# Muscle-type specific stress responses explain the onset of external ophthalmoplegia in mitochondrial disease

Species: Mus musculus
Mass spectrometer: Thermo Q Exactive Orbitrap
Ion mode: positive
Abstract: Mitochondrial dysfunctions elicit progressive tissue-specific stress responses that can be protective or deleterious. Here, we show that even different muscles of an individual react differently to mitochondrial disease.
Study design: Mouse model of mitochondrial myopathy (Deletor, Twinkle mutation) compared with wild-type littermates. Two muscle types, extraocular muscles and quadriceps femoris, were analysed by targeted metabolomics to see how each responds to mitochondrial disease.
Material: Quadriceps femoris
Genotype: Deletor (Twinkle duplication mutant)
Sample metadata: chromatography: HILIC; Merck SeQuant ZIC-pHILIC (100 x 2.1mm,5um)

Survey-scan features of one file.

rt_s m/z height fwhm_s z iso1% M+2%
277 139.050 5.1e5 5 - - -
277 479.192 3.5e5 15 1 20 -
277 139.074 2.6e5 8 - - -
277 112.039 2.4e5 9 - - -
277 400.244 1.2e5 76 - - -
278 268.116 1.9e5 15 - - -
279 162.076 7.5e5 29 1 7 -
279 207.113 3.2e5 16 - - -
279 240.143 3.2e5 79 - - -
279 193.134 2.7e5 54 - - -
279 148.074 2.1e5 7 - - -
279 149.024 1.8e5 82 - - -
279 212.085 1.2e5 21 - - -
279 246.134 9.8e4 42 - - -
279 210.113 9.5e4 52 - - -
279 185.173 9.0e4 27 - - -
279 159.113 8.0e4 61 - - -
281 72.081 4.1e5 14 - - -
281 139.073 3.6e5 7 - - -
281 99.055 2.9e5 14 - - -
282 149.092 3.7e5 8 - - -
282 205.119 3.4e5 27 - - -
282 123.117 1.5e5 39 - - -
282 283.129 1.5e5 20 - - -
282 112.051 1.3e5 18 - - -
282 196.081 1.1e5 23 - - -
282 183.106 8.2e4 25 - - -
283 146.118 2.0e6 7 - - -
283 317.100 1.6e6 13 1 9 -
283 165.076 1.0e6 22 - - -
283 255.145 8.5e5 29 - - -
283 184.170 6.6e5 35 - - -
283 193.144 4.4e5 145 - - -
283 258.109 3.6e5 13 1 14 -
283 147.065 2.7e5 22 - - -
283 70.065 1.7e5 13 - - -
283 214.099 1.5e5 41 - - -
283 197.129 1.5e5 11 - - -
283 420.163 9.6e4 11 - - -
284 124.112 1.4e6 12 1 8 -
284 339.082 6.2e5 15 1 14 -
284 139.073 2.1e5 8 - - -
284 119.070 1.4e5 22 - - -
284 103.039 1.0e5 23 - - -
285 82.053 1.8e6 5 - - -
285 61.040 8.3e5 36 - - -
285 376.212 1.5e5 18 - - -
285 62.982 1.1e5 18 - - -
285 315.159 9.1e4 20 - - -
286 472.175 3.6e5 26 1 22 -
286 178.053 2.1e5 20 - - -
286 343.242 1.7e5 26 - - -
286 154.053 1.5e5 11 - - -
286 87.044 1.2e5 32 - - -
286 187.058 1.1e5 19 - - -
286 151.062 1.1e5 14 - - -
286 199.037 9.9e4 15 - - -
286 362.158 9.0e4 9 - - -
288 186.149 1.1e5 21 - - -
288 166.079 1.0e5 20 - - -
288 282.191 9.4e4 27 - - -
288 419.132 8.1e4 18 - - -
289 141.091 9.0e4 12 - - -
291 239.139 2.2e6 79 - - -
291 234.077 1.7e6 75 - - -
291 182.103 1.4e6 20 - - -
291 214.091 1.0e6 74 - - -
291 269.125 9.2e5 18 1 12 -
291 222.113 4.4e5 142 - - -
291 173.129 3.5e5 22 - - -
291 217.108 3.3e5 84 - - -
291 246.145 2.8e5 19 - - -
291 305.190 2.7e5 11 - - -
291 156.090 2.4e5 6 - - -
291 228.233 2.3e5 47 - - -
291 198.186 2.2e5 20 - - -
291 200.092 1.8e5 9 - - -
291 201.053 1.8e5 19 - - -
291 164.128 1.7e5 6 - - -
291 167.107 1.6e5 8 - - -
291 127.069 1.5e5 6 - - -
291 219.080 1.4e5 22 - - -
291 172.170 1.3e5 14 - - -
291 170.118 1.2e5 21 - - -
291 169.086 1.2e5 52 - - -
291 207.133 1.2e5 7 - - -
291 191.111 1.1e5 19 - - -
291 236.073 1.0e5 55 - - -
291 200.165 1.0e5 23 - - -
291 286.140 9.4e4 27 - - -
291 199.169 8.7e4 29 - - -
291 172.153 8.6e4 11 - - -
291 218.103 8.3e4 16 - - -
291 89.060 8.1e4 33 - - -
291 168.123 7.9e4 55 - - -
292 82.053 2.0e6 7 - - -
292 100.112 1.2e6 14 - - -
292 139.043 8.1e5 14 - - -
292 126.066 7.0e5 14 - - -
292 155.082 1.4e5 16 - - -
292 160.062 1.3e5 12 - - -
292 126.055 1.1e5 25 - - -
292 277.126 1.1e5 12 - - -
292 347.150 9.0e4 8 - - -
292 168.033 8.2e4 21 - - -
292 264.096 8.0e4 9 - - -
294 208.064 9.6e4 15 - - -
294 229.251 9.6e4 7 - - -
294 278.117 8.4e4 22 - - -
295 342.239 7.7e5 32 - - -
295 137.059 6.1e5 12 - - -
295 243.117 4.5e5 23 1 17 -
295 311.172 2.4e5 9 - - -
295 136.058 2.4e5 8 - - -
295 176.092 2.1e5 11 - - -
295 216.233 1.5e5 18 - - -
295 136.055 1.0e5 11 - - -
295 60.081 9.3e4 25 - - -
296 59.061 1.0e6 37 - - -
296 61.040 9.3e5 15 - - -
296 64.016 6.0e5 11 - - -
296 69.045 5.6e5 35 - - -
296 96.044 3.8e5 14 - - -
296 111.092 3.2e5 13 - - -
296 95.060 2.6e5 11 - - -
296 115.087 2.4e5 7 - - -
296 186.076 2.3e5 13 - - -
296 128.954 1.3e5 23 - - -
296 193.072 1.3e5 8 - - -
296 164.067 9.8e4 34 - - -
296 131.118 9.8e4 30 - - -
296 142.061 9.6e4 11 - - -
296 119.035 9.5e4 8 - - -
296 101.116 9.1e4 8 - - -
296 75.055 8.9e4 20 - - -
296 140.071 8.2e4 21 - - -
297 214.051 2.3e5 9 - - -
297 249.121 1.4e5 8 - - -
297 122.097 1.1e5 32 - - -
297 218.148 1.1e5 7 - - -
298 271.093 1.4e5 9 - - -
298 186.186 1.2e5 22 - - -
298 140.144 1.1e5 13 - - -
299 192.069 1.3e6 14 - - -
299 163.133 3.6e5 83 - - -
299 147.113 1.2e5 28 - - -
301 174.059 2.7e5 8 - - -
301 229.130 1.8e5 7 - - -
301 138.055 1.8e5 16 - - -
301 210.170 1.5e5 9 - - -
301 219.137 1.4e5 11 - - -
301 85.028 1.2e5 16 - - -
302 114.061 1.4e6 16 - - -
302 70.065 4.1e5 15 - - -
302 158.030 2.7e5 19 - - -
302 355.173 1.8e5 9 - - -
302 197.103 1.5e5 16 - - -
302 281.259 1.4e5 11 - - -
302 332.186 1.1e5 26 - - -
303 271.274 1.4e5 21 - - -
303 57.033 1.1e5 6 - - -
304 159.121 5.4e5 6 - - -
304 114.079 3.1e5 21 - - -
304 57.034 1.5e5 21 - - -
304 198.043 1.5e5 10 - - -
305 114.100 9.3e5 13 - - -
305 242.158 6.9e5 62 - - -
305 114.075 4.7e5 14 - - -
305 229.192 1.8e5 7 - - -
306 86.071 1.6e6 15 - - -
306 114.073 7.5e5 16 - - -
306 114.033 6.6e5 14 - - -
306 72.081 5.6e5 26 - - -
306 318.191 5.4e5 22 - - -
306 229.174 4.5e5 23 - - -
306 155.093 2.2e5 17 - - -
308 114.070 2.1e6 19 - - -
308 75.100 2.1e5 34 - - -
308 70.064 1.9e5 21 - - -
308 228.786 1.6e5 21 - - -
309 362.166 3.5e5 12 - - -
309 137.052 1.8e5 20 - - -
309 60.081 1.2e5 15 - - -
309 55.018 1.1e5 17 - - -
310 228.123 1.9e6 15 - - -
310 125.083 1.8e5 13 - - -
311 229.246 6.9e5 17 - - -
311 229.138 5.9e5 27 - - -
311 229.177 3.7e5 20 - - -
311 58.065 2.0e5 22 - - -
311 60.081 1.8e5 8 - - -
311 279.131 1.8e5 13 - - -
311 56.780 1.5e5 14 - - -
311 91.687 1.2e5 20 - - -
311 160.125 1.1e5 6 - - -
312 72.081 9.9e5 16 - - -
312 352.198 2.9e5 26 - - -
312 59.073 2.7e5 23 - - -
313 70.065 5.8e5 20 - - -
313 57.288 4.3e5 21 - - -
313 114.056 3.6e5 21 - - -
313 114.051 2.3e5 16 - - -
313 55.018 1.5e5 13 - - -
315 142.086 5.1e5 33 - - -
315 141.066 4.8e5 19 - - -
315 114.081 2.7e5 8 - - -
315 143.082 2.5e5 20 - - -
315 256.166 2.2e5 8 - - -
315 198.043 2.2e5 9 - - -
315 151.097 2.1e5 14 - - -
315 59.072 1.5e5 26 - - -
315 148.097 1.3e5 10 - - -
316 229.164 1.9e6 19 - - -
316 152.022 1.9e5 9 - - -
316 132.066 1.1e5 28 - - -
317 325.154 7.4e5 28 - - -
317 232.155 2.9e5 17 - - -
317 103.054 2.1e5 6 - - -
317 170.118 1.3e5 17 - - -
318 360.195 4.0e5 33 - - -
320 104.071 2.1e6 13 - - -
320 276.181 4.5e5 21 - - -
320 181.053 1.8e5 21 - - -
320 147.113 1.6e5 8 - - -
321 130.086 9.7e5 15 - - -
321 166.073 6.6e5 6 - - -
321 210.050 4.8e5 12 - - -
321 137.046 3.2e5 23 - - -
321 138.055 2.5e5 15 - - -
321 158.081 1.0e5 5 - - -
323 213.099 1.4e6 19 1 13 -
323 188.068 2.7e5 10 - - -
323 298.097 2.1e5 38 - - -
323 132.077 1.9e5 16 - - -
323 259.202 1.9e5 14 - - -
323 193.095 1.9e5 13 - - -
323 144.066 1.7e5 26 - - -
323 124.087 1.7e5 75 - - -
323 277.126 1.6e5 7 - - -
323 132.053 1.5e5 19 - - -
323 405.221 1.3e5 17 - - -
324 239.139 1.5e6 50 - - -
324 190.108 1.0e6 49 - - -
324 286.140 3.0e5 17 - - -
324 246.145 2.2e5 13 - - -
324 329.005 1.7e5 27 - - -
324 120.066 1.4e5 16 - - -
324 524.183 1.1e5 8 - - -
324 111.055 1.1e5 10 - - -
324 99.055 8.8e4 22 - - -
325 253.119 1.9e5 14 - - -
325 353.147 1.6e5 7 - - -
325 59.049 9.2e4 24 - - -
325 166.315 8.5e4 20 - - -
326 194.085 2.1e6 23 - - -
326 131.049 9.6e5 19 - - -
326 214.091 8.9e5 19 - - -
326 162.076 6.6e5 16 - - -
326 141.066 6.2e5 27 - - -
326 404.218 4.9e5 14 - - -
326 86.060 4.6e5 31 - - -
326 144.081 4.4e5 20 - - -
326 331.166 4.2e5 14 - - -
326 91.054 2.6e5 7 - - -
326 184.118 2.4e5 12 - - -
326 188.165 2.2e5 16 - - -
326 327.008 1.7e5 47 - - -
326 149.024 1.4e5 23 - - -
326 213.094 1.3e5 16 - - -
326 399.181 1.2e5 15 - - -
326 112.087 1.1e5 19 - - -
326 454.120 1.1e5 14 - - -
326 83.056 1.1e5 31 - - -
326 341.182 1.0e5 22 - - -
327 103.054 1.5e6 19 1 8 -
327 190.086 8.1e5 16 - - -
327 180.033 7.6e5 27 - - -
327 400.177 5.7e5 19 - - -
327 377.174 3.6e5 16 - - -
327 332.170 3.0e5 10 - - -
327 246.134 3.0e5 17 - - -
327 226.082 2.9e5 14 - - -
327 77.039 2.7e5 15 - - -
327 186.186 1.5e5 24 - - -
327 381.086 1.5e5 23 - - -
327 276.127 1.1e5 17 - - -
327 102.055 9.6e4 10 - - -
327 228.196 8.0e4 10 - - -
328 252.125 1.2e6 31 - - -
328 149.060 1.1e6 20 1 10 -
328 107.049 2.6e5 19 - - -
328 189.074 2.4e5 20 - - -
328 254.111 1.9e5 22 - - -
328 258.145 1.6e5 15 - - -
328 121.078 1.4e5 20 - - -
328 164.074 1.1e5 9 - - -
328 125.071 1.1e5 24 - - -
328 164.067 1.0e5 10 - - -
328 165.858 9.6e4 19 - - -
328 128.071 8.5e4 9 - - -
330 234.077 2.1e6 22 1 10 7
330 167.084 1.0e6 17 - - -
330 194.118 4.5e5 52 - - -
330 200.238 4.0e5 26 - - -
330 186.094 3.8e5 26 - - -
330 250.051 1.9e5 22 - - -
330 126.066 1.8e5 12 - - -
330 176.128 1.5e5 19 - - -
330 79.054 1.4e5 16 - - -
330 209.154 1.3e5 10 - - -
330 212.650 1.0e5 10 - - -
331 118.065 9.1e5 19 - - -
331 200.128 4.2e5 40 - - -
331 91.054 2.8e5 9 - - -
331 267.059 2.3e5 16 - - -
331 188.128 1.7e5 20 - - -
331 313.176 1.5e5 15 - - -
331 147.113 1.4e5 16 - - -
331 166.069 1.1e5 9 - - -
331 298.115 8.4e4 25 - - -
332 166.143 4.7e5 12 - - -
332 120.085 2.2e5 16 - - -
332 323.121 1.2e5 16 - - -
332 366.131 1.2e5 17 - - -
332 590.279 1.1e5 11 - - -
332 235.154 9.5e4 19 - - -
333 227.139 8.1e5 40 - - -
333 166.096 6.6e5 20 - - -
333 297.171 5.6e5 23 1 15 62
333 302.160 4.8e5 16 - - -
333 207.113 4.8e5 15 - - -
333 263.130 4.4e5 22 - - -
333 93.070 3.3e5 22 - - -
333 183.069 1.5e5 16 - - -
333 157.097 1.4e5 22 - - -
334 298.167 2.2e6 22 1 16 -
334 101.060 1.9e6 12 1 5 -
334 71.049 1.5e6 16 - - -
334 83.049 1.0e6 18 - - -
334 445.223 7.9e5 16 - - -
334 112.076 3.1e5 12 - - -
334 89.060 3.0e5 18 - - -
334 478.147 2.3e5 21 - - -
334 155.111 2.2e5 15 - - -
334 411.118 2.0e5 15 - - -
334 113.035 1.9e5 16 - - -
334 262.134 1.4e5 16 - - -
334 123.079 1.2e5 19 - - -
334 306.181 1.2e5 21 - - -
334 80.050 1.2e5 18 - - -
334 210.170 1.1e5 14 - - -
334 425.200 1.1e5 12 - - -
334 410.156 9.1e4 11 - - -
334 239.128 9.0e4 9 - - -
334 174.149 8.9e4 11 - - -
334 394.353 8.6e4 14 - - -
335 301.140 5.0e5 20 1 17 -
335 245.077 2.7e5 15 - - -
335 243.171 1.1e5 10 - - -
335 200.077 1.1e5 15 - - -
335 360.107 9.6e4 25 - - -
337 402.193 3.0e5 13 - - -
337 283.129 1.1e5 20 - - -
337 448.185 9.3e4 14 - - -
338 514.210 1.4e5 13 - - -
338 161.100 1.2e5 6 - - -
338 253.228 1.1e5 22 - - -
338 72.053 9.3e4 16 - - -
338 401.196 8.5e4 14 - - -
338 140.071 8.1e4 15 - - -
339 280.144 1.0e6 23 - - -
339 166.098 2.3e5 9 - - -
339 91.054 1.8e5 7 - - -
339 295.124 1.2e5 11 - - -
339 383.218 8.9e4 15 - - -
340 302.126 1.6e6 28 - - -
340 319.096 4.3e5 18 1 21 -
340 172.116 3.3e5 49 - - -
340 583.256 3.2e5 14 - - -
340 257.080 3.1e5 25 - - -
340 139.098 2.6e5 20 - - -
340 193.134 2.2e5 36 - - -
340 245.119 1.4e5 19 - - -
340 198.124 1.4e5 30 - - -
340 180.102 1.1e5 25 - - -
340 320.207 1.0e5 9 - - -
341 159.063 1.8e6 16 1 7 -
341 160.097 8.6e5 21 - - -
341 64.016 6.1e5 26 - - -
341 283.140 2.9e5 28 - - -
341 261.121 2.5e5 23 - - -
341 582.260 1.7e5 8 - - -
341 166.146 1.6e5 18 - - -
341 216.067 1.3e5 16 - - -
341 98.097 1.3e5 15 - - -
341 89.107 1.0e5 15 - - -
342 59.061 1.0e6 26 - - -
342 447.182 4.8e5 19 - - -
342 446.186 2.7e5 15 - - -
342 310.176 2.7e5 63 - - -
